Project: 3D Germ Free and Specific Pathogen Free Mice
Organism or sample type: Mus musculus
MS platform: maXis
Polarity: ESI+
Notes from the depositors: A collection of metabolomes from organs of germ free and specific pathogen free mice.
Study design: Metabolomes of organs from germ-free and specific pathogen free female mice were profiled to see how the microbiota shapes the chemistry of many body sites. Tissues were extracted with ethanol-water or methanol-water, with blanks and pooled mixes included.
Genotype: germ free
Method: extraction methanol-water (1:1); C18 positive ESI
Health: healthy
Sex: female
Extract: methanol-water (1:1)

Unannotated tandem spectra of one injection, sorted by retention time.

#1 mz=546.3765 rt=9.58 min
high: 546.3754 / 434.2491 / 544.3531 | mid: 377.1969 / 490.3170 / 432.2388 / 165.0540 / 544.4200 / 183.0622 / 543.4236 / 489.3107 / 255.1624 / 138.0633 / 437.2132 / 121.0705 / 433.2355 / 213.1161 / 387.1660 / 135.0851 / 167.0669 | low: 471.0047 / 201.0769

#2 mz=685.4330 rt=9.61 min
high: 685.4373 | mid: 99.0848 / 166.0895 / 683.4255 / 313.0869 / 683.6382 / 310.8994 / 497.2853 / 209.1620 / 242.2781 / 82.0280 / 181.0477 / 200.1366 / 165.0919 / 282.2778 / 335.2086 | low: 311.2921 / 483.4023 / 546.4056 / 184.0719 / 447.0168 / 609.5412

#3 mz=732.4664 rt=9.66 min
high: 732.4646 / 184.0743 / 672.4377 / 306.1641 | mid: 337.1848 / 567.3509 / 673.4490 / 288.1585 / 729.5271 / 221.1362 / 371.1622 / 367.1785 / 623.5601 / 148.0841 / 177.1163 / 564.3057 / 197.0722 / 277.1750 / 590.3928 / 462.2033 / 280.1116 / 283.0704

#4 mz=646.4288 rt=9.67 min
high: 646.4264 / 644.4064 | mid: 235.1547 / 474.2787 / 262.1396 / 175.0982 / 475.2827 / 223.0976 / 106.0536 / 280.1544 | low: 256.1347 / 587.4102 / 234.1511 / 403.2747 / 472.2599 / 121.0182 / 218.1458 / 292.1519 / 298.1536 / 107.0878 / 283.1181 / 297.1404

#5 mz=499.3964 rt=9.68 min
high: 499.3953 | mid: 162.9137 / 199.0668 / 306.2555 / 361.1921 / 127.1088 / 307.2234 / 201.1673 / 321.1367 / 391.2097 / 111.0759 / 208.0740 / 242.1608 / 386.3299 | low: 115.9660 / 391.0013 / 357.1873 / 357.1272 / 237.1111 / 184.8875 / 101.0655 / 363.3222

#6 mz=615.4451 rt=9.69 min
high: 615.4448 | mid: 613.3236 / 573.5081 / 613.6221 / 171.1098 / 190.9998 / 447.2358 / 611.8936 / 441.2881 / 283.2776 / 313.3018 / 121.0620 / 133.0896 / 318.1939 / 347.1120 / 176.1387 / 427.3053 / 612.4162 / 183.2128 / 240.1204 / 413.2867 / 613.5347

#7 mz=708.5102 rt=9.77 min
high: 607.3892 / 663.4531 / 184.0744 / 551.3321 / 495.2659 / 306.1661 / 552.3299 | mid: 665.4536 / 664.4643 / 496.2721 / 495.3120 / 280.1517 / 324.1723 / 284.8023 / 607.1794 / 359.2270 / 706.4572 / 293.7991 / 705.3937 / 491.6771 / 358.1503 / 215.1646

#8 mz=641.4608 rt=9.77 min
high: 280.1556 / 262.1430 / 477.3159 / 260.1266 / 298.1680 / 478.3183 / 302.2036 / 579.4128 / 244.1368 / 365.1855 / 584.3868 | mid: 216.1374 / 639.4290 / 299.1696 / 532.2911 / 473.2607 / 479.3256 / 71.0764 / 129.9440 / 278.1432 / 638.4155 / 123.0408

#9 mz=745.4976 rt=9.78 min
high: 745.5020 / 186.1237 / 117.0912 | mid: 175.1353 / 233.1766 / 131.0332 / 291.2241 / 361.2736 / 663.4632 / 603.5471 / 607.3784 / 187.1271 / 215.1437 / 349.2590 / 585.4047 / 685.4323 / 82.0354 / 115.0752 / 430.2779 / 505.4095 / 537.4849 / 685.4770

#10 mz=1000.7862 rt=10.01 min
high: 663.4507 / 664.4539 | mid: 607.3909 / 608.3915 / 665.4624 | low: 551.3246 / 666.4559 / 552.3401 / 552.3121 / 341.2262 / 663.5368 / 663.5269 / 553.3330 / 337.0981 / 89.0665 / 337.3303 / 607.4812 / 609.3964 / 663.3846 / 136.0597 / 213.1540 / 319.2975

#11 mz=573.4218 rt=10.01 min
high: 573.4205 / 177.0879 | mid: 377.2391 / 400.2433 / 467.1089 / 461.3011 / 359.2264 / 248.0876 / 141.0952 / 567.8474 / 266.1355 / 211.0984 / 312.2997 / 321.1187 / 115.0750 / 192.1012 / 314.1960 / 248.1250 / 250.1444 / 465.2505 / 571.4167 / 444.2977

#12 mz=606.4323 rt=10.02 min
high: 276.1599 / 322.1614 / 606.4337 / 434.2883 / 277.1619 / 364.1753 / 258.1489 / 435.2890 / 217.1234 / 336.1794 | mid: 603.4084 / 218.1281 / 235.1335 / 604.4115 / 323.1685 / 264.1142 / 190.1216 / 365.1696 / 476.3525 / 111.0444 / 304.1751 / 216.1472

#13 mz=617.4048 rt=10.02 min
high: 617.3976 | mid: 313.1855 / 387.2250 / 157.1146 / 299.2858 / 223.1387 / 337.2244 / 175.1349 / 293.2065 / 614.5725 / 615.4368 / 346.1681 / 561.3527 / 204.1328 / 264.1756 / 282.0676 / 217.1047 / 338.3278 / 342.7701 / 445.3920 / 598.2573 / 443.0709

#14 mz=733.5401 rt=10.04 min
high: 733.5441 / 184.0728 / 688.4465 | mid: 689.4597 / 607.3890 / 730.5284 / 184.1286 / 296.3082 / 148.9366 / 551.3283 / 71.8897 / 287.1851 / 390.2231 / 546.4429 / 162.9128 / 277.1197 / 563.3702 / 675.4458 / 400.7343 / 378.1759 / 413.3592 / 492.2272

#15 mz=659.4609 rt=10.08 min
high: 495.2665 / 551.3273 / 607.3895 / 439.2047 / 659.4608 | mid: 599.4416 / 223.1381 | low: 496.2744 / 335.2196 / 600.4386 / 608.3962 / 353.2110 / 577.4536 / 335.1942 / 71.0461 / 657.4822 / 269.1408 / 381.2769 / 552.3306 / 383.1416 / 487.3150 / 89.0608

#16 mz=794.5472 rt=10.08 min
high: 184.0724 / 663.4530 / 651.5325 / 664.4550 / 607.3856 / 608.3839 / 551.3302 | mid: 653.5490 / 553.3091 / 562.2242 / 130.0615 / 348.2385 / 792.5681 / 135.0968 / 289.0713 / 609.4001 / 356.2897 / 130.1613 / 177.1134 / 338.3569 / 551.4030 / 791.5403

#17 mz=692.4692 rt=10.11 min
high: 692.4723 / 689.5212 / 690.5115 / 632.4468 | mid: 688.4775 / 190.9039 / 551.3798 / 551.4592 / 580.3165 / 496.2932 / 664.4588 / 689.4455 / 200.1255 / 345.7208 / 258.1620 / 343.0242 / 589.6486 / 688.4417 / 690.6107 / 182.0817 / 633.4155 / 188.8165

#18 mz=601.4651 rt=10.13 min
high: 601.4643 | low: 599.5276 / 242.2971 / 167.0313 / 599.4011 / 151.1501 / 207.1347 / 455.3355 / 315.2861 / 540.6090 / 455.0980 / 433.3426 / 559.8614 / 383.8882 / 599.4819 / 171.0969 / 216.9263 / 485.2405 / 184.8876 / 359.9505 / 553.5344 / 559.3536

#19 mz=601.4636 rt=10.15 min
high: 601.4645 | low: 545.3519 / 281.1038 / 463.0282 / 180.9837 / 429.2924 / 341.1676 / 456.9529 / 275.9054 / 499.3672 / 231.1255 / 474.1687 / 208.8921 / 376.9210 / 422.2620 / 196.8629 / 365.2306 / 383.3351 / 599.5115 / 162.0869 / 224.1049 / 284.8192

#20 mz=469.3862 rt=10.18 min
high: 469.3866 | low: 467.3095 / 184.8986 / 392.0561 / 251.0859 / 390.0630 / 433.3222 / 302.1095 / 323.3032 / 211.1769 / 414.0960 / 426.3450 / 276.8443 / 281.0941 / 131.1272 / 154.1613 / 203.1234 / 261.2570 / 301.2429 / 235.1504 / 291.0254 / 302.1855

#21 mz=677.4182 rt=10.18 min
high: 677.4158 / 495.2733 / 239.0923 / 551.3290 / 607.3912 / 663.4472 | mid: 240.0938 / 608.4049 / 257.0967 / 238.0787 / 237.0826 / 567.3181 / 221.0751 / 552.3412 / 496.2614 / 664.4535 / 235.1657 / 293.1725 / 283.2579 / 439.2057 / 380.2478 / 251.0850

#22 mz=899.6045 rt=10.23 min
high: 899.6030 / 219.1741 | mid: 220.1779 / 221.1776 | low: 681.4320 / 87.0472 / 897.6487 / 229.1414 / 145.0878 / 728.5323 / 428.2390 / 200.1165 / 185.0932 / 326.1795 / 203.1262 / 510.8267 / 242.2917 / 418.9601 / 501.2928 / 815.0293 / 425.3274 / 460.2268

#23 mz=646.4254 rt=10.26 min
high: 646.4175 / 242.2824 / 243.2838 / 99.1066 / 643.4738 / 133.1194 / 602.3974 / 215.1629 / 318.8466 / 366.2798 / 87.0445 / 229.1381 / 190.8982 / 281.1870 / 177.1215 / 301.8085 / 297.2843 / 397.3117 / 428.9669 / 445.3334 / 553.0943 / 115.0772

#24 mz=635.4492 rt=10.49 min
high: 635.4484 / 633.4307 | mid: 521.3135 / 523.3188 / 345.1701 / 550.4438 / 115.0728 / 315.0104 / 109.0633 / 354.3226 / 184.8901 / 409.1861 / 633.5264 / 186.8848 / 225.1684 / 327.3216 / 215.1262 / 413.3309 / 596.8674 / 268.2947 / 471.1345 | low: 467.2850

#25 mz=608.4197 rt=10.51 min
high: 608.4189 / 605.4099 / 495.2896 / 493.2910 / 606.3959 / 140.9584 / 386.1619 | mid: 225.0802 / 240.0588 / 558.4696 / 591.4457 / 185.0848 / 445.8034 / 491.3194 / 162.9053 / 299.0645 / 441.2982 / 327.2283 / 350.2374 / 439.1382 / 473.3249 / 371.1618

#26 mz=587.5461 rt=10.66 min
high: 587.5440 | mid: 585.4673 / 264.9938 / 171.1098 / 207.1346 / 473.3898 / 123.0428 / 185.8916 / 219.1187 | low: 376.9904 / 297.1713 / 162.9104 / 416.3232 / 421.2267 / 353.2311 / 526.3755 / 304.2585 / 276.0144 / 418.0122 / 357.1460 / 347.2935 / 413.2504

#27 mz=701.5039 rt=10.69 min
high: 701.5052 / 698.4482 | mid: 698.9495 / 589.3760 / 93.9433 / 559.5015 / 269.0276 / 189.0759 / 186.1245 / 462.3176 / 699.5703 / 535.1493 / 699.4617 | low: 343.2189 / 425.2731 / 351.0074 / 349.2666 / 140.9558 / 183.0618 / 184.0799 / 187.1184 / 239.2398

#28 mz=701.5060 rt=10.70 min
high: 701.5028 | mid: 589.3875 / 184.0752 / 157.1279 / 99.0828 / 200.1224 / 271.0922 / 333.1879 / 675.9413 / 119.0840 / 106.9458 / 107.9658 / 698.4467 / 198.9150 / 445.3076 / 460.3535 / 241.1314 / 699.5771 / 488.2743 / 243.2877 / 414.2646 / 633.3507

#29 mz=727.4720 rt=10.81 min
high: 685.4318 / 727.4680 / 686.4394 | mid: 725.5335 / 259.0862 / 591.1853 / 203.1322 / 258.1655 / 475.2864 / 157.1297 / 685.8398 / 215.1616 / 708.3368 / 229.1444 / 359.1703 / 373.2677 / 437.2454 / 189.0080 / 638.5659 / 87.0485 / 516.9777 / 703.4326

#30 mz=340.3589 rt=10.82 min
high: 340.3549 / 296.2887 / 116.1119 / 302.1514 | mid: 133.0648 / 130.1300 / 213.1403 / 197.1173 / 102.0929 / 144.9851 / 297.1482 / 190.1689 / 135.0857 / 184.8864 / 254.1382 / 135.0049 / 307.1651 / 297.2956 / 211.2003 / 252.2752 / 171.1233 / 243.1307

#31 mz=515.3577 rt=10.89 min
high: 515.3577 | mid: 336.7987 / 354.3277 / 263.0856 / 133.0878 / 513.4116 / 84.0863 / 397.4161 / 325.8249 / 149.0609 / 184.8881 / 476.9880 / 283.2639 / 369.0711 / 371.1477 / 402.2655 / 319.1673 / 436.3781 / 210.0493 / 342.7751 / 429.9942 / 492.0263

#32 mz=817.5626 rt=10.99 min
high: 817.5610 / 814.5392 / 815.0291 | mid: 815.5447 / 816.0581 / 758.5323 / 589.4906 / 759.5065 / 320.1499 / 816.0415 / 814.6688 / 268.8252 / 362.1581 / 244.1657 / 813.3474 / 198.8531 / 287.1812 / 613.5318 / 371.1570 / 288.1691 / 754.5222 / 427.7604

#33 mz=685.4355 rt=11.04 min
high: 685.4333 | mid: 266.1023 / 576.3760 / 371.7866 / 203.1374 / 664.3080 / 667.6630 / 177.0158 / 510.3593 / 282.0311 / 559.8754 / 296.9145 / 475.2777 / 150.9327 / 527.0282 / 648.3884 / 117.0926 / 485.0522 / 273.1882 / 626.3975 / 248.0834 / 292.2370

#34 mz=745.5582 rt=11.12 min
high: 688.5143 / 745.5524 / 679.4702 / 666.5323 / 203.1276 / 689.5008 / 229.1467 / 87.0454 / 319.2153 / 258.1653 / 743.5431 / 555.0256 / 226.2222 / 743.6562 / 282.0771 / 117.0919 / 197.1135 / 284.8113 / 175.1293 / 273.1907 / 293.2089 / 177.1185

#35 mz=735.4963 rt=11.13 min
high: 735.4968 / 733.4794 / 731.5161 | mid: 239.0908 / 237.0733 / 221.0771 / 569.3779 / 184.8868 / 733.5497 / 257.1100 / 675.4822 / 732.5106 / 733.9773 | low: 200.1219 / 491.7362 / 408.8719 / 584.3007 / 186.1209 / 652.1519 / 339.9447 / 307.1455 / 345.2352

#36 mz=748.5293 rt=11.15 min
high: 748.5300 | mid: 745.5507 / 746.5538 / 688.5059 / 340.2102 / 203.1223 / 689.5045 / 745.6046 / 226.9548 / 341.2212 | low: 554.3900 / 492.5386 / 228.0800 / 198.8556 / 283.1994 / 177.0096 / 242.2804 / 285.8181 / 287.9021 / 320.2205 / 498.8586 / 746.9286

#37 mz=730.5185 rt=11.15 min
high: 730.5181 | mid: 728.5029 / 686.4415 / 239.0888 / 221.0811 / 257.0967 / 203.1295 / 294.1373 / 616.3736 / 129.0926 / 287.1909 | low: 243.1041 / 727.4719 / 183.0694 / 193.0844 / 315.9485 / 353.1847 / 470.4168 / 685.4899 / 184.0721 / 178.8791 / 238.0827

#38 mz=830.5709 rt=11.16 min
high: 830.5746 / 828.5511 | mid: 206.1397 / 297.0981 / 184.0713 / 369.7943 / 240.0885 / 391.2237 / 553.4988 / 87.0460 / 260.9279 / 295.1374 / 145.0822 / 243.1475 / 260.1578 / 314.2265 / 370.3832 / 200.1219 / 364.2571 / 553.4147 / 111.0482 / 335.1930

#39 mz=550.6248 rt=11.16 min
high: 550.6270 | mid: 180.2135 / 194.2296 / 184.9732 / 141.0546 / 198.8612 / 213.9841 / 291.2238 / 435.2046 | low: 90.9785 / 534.5180 / 191.9700 / 212.0547 / 219.2060 / 282.2769 / 493.2227 / 158.9657 / 383.1583 / 490.3881 / 547.3953 / 386.1759 / 457.3928

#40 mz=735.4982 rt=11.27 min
high: 735.5013 / 239.0923 / 733.4848 | mid: 391.2895 / 306.1382 / 221.0808 / 563.3419 / 623.3916 / 193.0872 / 226.9572 / 581.3165 / 439.1497 / 200.1250 / 409.2625 / 619.5537 / 295.0156 / 732.5413 / 87.0517 / 284.9992 / 255.0821 / 281.1630 / 184.0773

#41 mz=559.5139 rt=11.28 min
high: 559.5115 | mid: 515.3159 / 369.2409 / 557.4453 / 357.1940 / 557.3461 / 156.9499 / 275.0865 / 157.0819 / 297.2014 / 326.3004 / 184.8883 / 305.0280 / 499.3614 / 375.2931 / 414.2076 / 449.3138 / 281.1830 / 377.2365 / 459.3940 / 310.8359 / 449.0273

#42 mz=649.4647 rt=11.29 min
high: 649.4634 / 647.4479 | mid: 213.0779 / 535.3247 | low: 282.3169 / 537.3388 / 423.2064 / 229.0687 / 589.4384 / 536.3384 / 211.0580 / 538.3477 / 587.4320 / 214.0785 / 350.1547 / 365.1962 / 590.4590 / 226.9401 / 195.0650 / 96.8969 / 362.2358 / 426.2010

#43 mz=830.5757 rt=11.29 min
high: 830.5746 | mid: 770.5549 / 828.5498 | low: 352.1748 / 334.1571 / 184.0749 / 226.9590 / 771.5487 / 350.1595 / 768.5171 / 177.0158 / 734.9957 / 340.7860 / 494.7803 / 158.9650 / 334.2236 / 771.6021 / 828.2462 / 190.9011 / 288.1643 / 257.2495 / 611.3988

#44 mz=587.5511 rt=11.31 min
high: 587.5478 | mid: 585.4918 / 316.9979 / 175.1274 / 545.4517 | low: 87.0449 / 216.9243 / 518.7437 / 107.9746 / 90.9755 / 162.0521 / 80.9538 / 313.2398 / 387.1369 / 563.3872 / 348.0066 / 390.4372 / 417.0797 / 492.1679 / 185.8843 / 199.0957 / 301.1333

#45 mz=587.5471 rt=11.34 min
high: 587.5458 | mid: 539.3385 / 158.9088 / 250.9879 / 256.8224 / 395.1198 / 405.2440 / 176.0623 / 546.3505 / 581.6154 / 547.0198 / 225.1089 / 380.3946 / 459.3143 / 541.1451 / 310.9419 | low: 158.9689 / 387.0571 / 167.0852 / 281.9138 / 429.2801 / 184.8929

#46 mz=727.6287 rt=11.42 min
high: 686.5861 / 685.5900 / 250.1990 / 727.6309 | mid: 666.6879 / 200.9972 / 453.3797 / 140.1337 / 229.1915 / 203.2498 / 261.2285 / 615.6198 / 216.9737 / 87.0692 / 678.5948 / 351.2339 / 321.1644 / 229.0169 / 445.0158 / 117.1139 / 159.0013 / 175.0156

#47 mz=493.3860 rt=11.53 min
high: 493.3856 / 381.2629 / 269.1359 | mid: 184.8967 / 382.2724 / 216.9175 / 357.1553 / 270.1389 / 451.3274 / 350.1223 / 381.1357 / 242.8451 / 383.2769 / 134.0201 / 305.8176 / 280.8640 / 333.2141 / 381.0658 / 242.0744 / 270.9848 / 158.9624 / 281.1306

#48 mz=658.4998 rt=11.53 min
high: 658.5031 / 656.4848 | mid: 544.3625 / 225.0763 / 432.2339 / 546.3846 / 108.0218 | low: 444.0050 / 655.4453 / 417.3016 / 560.9814 / 145.1045 / 241.7497 / 526.3896 / 546.6575 / 267.0788 / 226.9517 / 226.0884 / 655.3875 / 279.1343 / 437.2619 / 216.0752

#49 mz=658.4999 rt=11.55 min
high: 658.5019 / 656.4856 | mid: 544.3601 / 546.3780 | low: 432.2377 / 433.2503 / 547.3773 / 545.3604 / 549.3398 / 179.0689 / 549.3800 / 226.9561 / 217.9347 / 177.0926 / 590.4993 / 388.2473 / 548.2763 / 587.4696 / 602.4554 / 264.1405 / 414.2253 / 289.2240

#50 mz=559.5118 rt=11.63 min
high: 559.5110 / 158.9639 / 515.3235 | mid: 132.9872 / 307.1658 / 246.9966 / 169.0472 / 176.0665 / 202.9237 / 517.3223 / 162.0530 / 515.8449 / 186.9300 / 218.9144 / 328.2268 / 493.3985 / 134.0607 / 149.0280 / 415.2102 / 205.0701 / 467.2955 / 191.0097

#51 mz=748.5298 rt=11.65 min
high: 748.5242 / 688.5067 / 667.5214 | mid: 359.1891 / 689.5168 / 313.1037 / 197.9318 / 629.3936 / 273.1772 / 744.5261 / 489.4117 / 649.4796 / 269.0952 / 475.3191 / 226.9520 / 198.8586 / 90.9788 / 286.3024 / 463.2917 / 367.7371 / 554.4004 / 684.5359

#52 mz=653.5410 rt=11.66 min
high: 264.1209 / 282.3115 | mid: 546.3751 / 192.1362 / 216.9238 / 520.5793 / 282.1320 / 284.8110 / 357.1560 / 478.5142 / 82.0747 / 150.0909 / 138.1027 / 486.3689 / 538.5859 / 227.2126 / 305.1423 / 306.2510 / 204.0754 / 553.0691 / 108.0895 / 166.1249

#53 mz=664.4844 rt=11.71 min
high: 664.4898 / 661.4666 / 662.4662 | mid: 662.5223 / 117.0931 / 203.1297 / 570.0172 / 625.0376 / 359.8777 / 460.9901 / 336.2048 / 530.2938 / 158.9621 / 225.0790 / 302.8724 / 363.2708 / 452.7916 / 568.4236 / 200.1195 / 276.9444 / 506.3903 / 599.5544

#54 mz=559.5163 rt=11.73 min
high: 559.5168 | mid: 82.9471 / 90.9794 / 200.0919 / 449.2833 / 432.8792 / 202.9505 / 487.3139 / 557.4260 / 473.1522 / 232.1027 / 135.0071 / 289.0143 / 158.9640 / 450.2806 / 446.9544 / 373.1677 / 178.1681 / 327.1674 / 417.2203 / 463.1010 / 473.7534

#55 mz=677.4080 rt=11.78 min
high: 677.4070 | mid: 563.3660 / 615.4821 / 675.4321 / 675.5020 / 495.2618 / 247.0605 / 542.6674 / 551.3308 / 266.9811 / 305.2579 / 631.3984 / 242.9007 / 443.3473 / 187.9844 / 383.0082 / 487.3180 / 226.9543 / 153.0180 / 190.1135 / 607.4016 / 216.8998

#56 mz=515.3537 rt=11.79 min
high: 515.3524 / 513.4178 | mid: 443.1754 / 388.1055 / 469.3004 / 324.9021 / 467.2592 / 251.0916 / 215.1816 / 336.8120 / 208.8832 / 223.0911 / 447.3490 | low: 283.2576 / 308.8280 / 443.4097 / 181.9448 / 190.8981 / 269.2528 / 141.9726 / 256.2603 / 259.0889

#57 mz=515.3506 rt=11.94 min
high: 515.3539 | mid: 292.2366 / 411.2804 / 400.3604 / 210.1781 / 256.2625 / 441.2316 / 446.9160 / 284.2719 / 227.2103 / 89.0571 / 470.3150 | low: 233.1454 / 513.3448 / 469.3068 / 263.1555 / 513.4078 / 370.2353 / 460.1961 / 211.0204 / 512.5125 / 457.4029

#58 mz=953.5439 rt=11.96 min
high: 563.2282 / 619.2877 / 731.4150 / 675.3570 / 620.2966 | mid: 564.2350 / 621.3294 / 677.3740 / 397.1702 / 621.2821 / 471.2405 / 730.3109 / 149.0681 / 472.2326 / 532.2950 / 563.3862 / 566.3201 / 273.1888 / 247.1299 / 711.2821 / 729.2983 / 264.1796

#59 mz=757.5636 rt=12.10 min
high: 757.5594 / 184.0717 | mid: 645.4278 / 475.2782 / 597.4949 / 117.0938 / 258.1601 / 355.0779 / 253.0645 / 549.2123 / 253.8948 / 430.3029 / 649.4123 / 298.9743 / 148.9817 / 236.0301 / 175.1495 / 432.2294 / 204.1343 / 307.2525 / 461.2384 / 755.6411

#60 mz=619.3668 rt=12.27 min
high: 619.3693 | mid: 616.5740 / 152.9815 / 302.0959 / 615.5898 / 468.5119 / 80.9552 / 177.0690 / 365.0947 / 301.1672 / 208.8839 / 515.2714 / 256.9121 / 170.9620 / 206.1406 / 150.9354 / 583.3629 / 191.9768 / 534.5997 / 216.9221 / 222.9493 / 541.2109

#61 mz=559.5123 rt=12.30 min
high: 559.5143 | mid: 457.2737 / 203.0741 / 557.4833 / 234.0773 / 85.1059 / 140.9625 / 158.9632 / 493.7525 / 223.0606 / 287.7941 / 375.9666 / 557.3441 / 343.1332 / 184.0740 / 478.9617 / 557.4329 / 107.9634 / 195.1199 / 541.2488 / 295.1960 / 456.7510

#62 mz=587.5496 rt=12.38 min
high: 587.5527 | mid: 565.3690 / 135.0047 / 585.4467 / 330.3575 / 191.0248 / 315.1910 / 80.9498 / 383.0127 / 379.2948 / 380.7440 / 296.9011 / 310.0280 / 158.9642 / 541.4451 / 354.9747 / 111.0677 / 217.0816 / 262.8692 / 242.2911 / 316.0916 / 367.1597

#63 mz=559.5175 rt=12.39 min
high: 559.5185 | mid: 457.2424 / 557.3107 / 315.0146 / 239.1514 / 322.1497 / 490.2809 / 434.9251 / 416.2873 / 143.1121 / 252.9888 / 552.7773 / 320.8558 / 557.4271 / 177.0159 / 517.4662 / 478.9993 / 90.9810 / 216.9217 / 223.9029 / 270.9817 / 121.9891
